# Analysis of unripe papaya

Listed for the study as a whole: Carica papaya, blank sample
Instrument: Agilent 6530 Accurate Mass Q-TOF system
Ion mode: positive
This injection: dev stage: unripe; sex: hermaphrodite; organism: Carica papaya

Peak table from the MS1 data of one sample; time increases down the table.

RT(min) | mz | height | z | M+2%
2.09 | 158.081 | 3.1e3 | - | -
2.09 | 561.035 | 1.7e3 | - | -
2.09 | 274.579 | 1.7e3 | - | -
2.09 | 295.008 | 1.6e3 | - | -
2.09 | 786.180 | 1.3e3 | - | -
2.09 | 157.095 | 3.2e3 | - | -
2.09 | 428.087 | 2.1e3 | 1 | -
2.09 | 114.054 | 1.9e3 | - | -
2.09 | 282.219 | 1.6e3 | - | -
2.09 | 484.173 | 1.4e3 | - | -
2.10 | 127.128 | 2.7e3 | - | -
2.10 | 71.067 | 1.7e3 | - | -
2.10 | 464.066 | 1.7e3 | - | -
2.10 | 290.576 | 2.7e3 | - | -
2.10 | 199.022 | 2.1e3 | - | -
2.10 | 289.557 | 2.1e3 | - | -
2.10 | 330.134 | 2.0e3 | - | -
2.10 | 379.092 | 2.0e3 | - | -
2.10 | 363.611 | 1.8e3 | - | -
2.10 | 186.967 | 1.7e3 | - | -
2.10 | 577.102 | 1.5e3 | - | -
2.10 | 283.587 | 1.5e3 | - | -
2.11 | 415.052 | 4.4e3 | - | -
2.11 | 323.135 | 3.2e3 | - | -
2.11 | 199.096 | 2.5e3 | - | -
2.11 | 113.078 | 2.4e3 | - | -
2.11 | 349.073 | 1.8e3 | - | -
2.11 | 302.140 | 1.4e3 | - | -
2.11 | 410.049 | 2.0e3 | - | -
2.11 | 349.069 | 2.0e3 | - | -
2.11 | 377.138 | 1.9e3 | - | -
2.11 | 189.077 | 1.9e3 | - | -
2.11 | 254.117 | 1.8e3 | - | -
2.11 | 561.041 | 1.6e3 | - | -
2.11 | 162.109 | 3.5e3 | - | -
2.11 | 446.097 | 1.9e3 | - | -
2.11 | 340.165 | 1.6e3 | - | -
2.11 | 209.126 | 1.6e3 | - | -
2.11 | 539.189 | 1.4e3 | - | -
2.12 | 298.061 | 4.0e3 | - | -
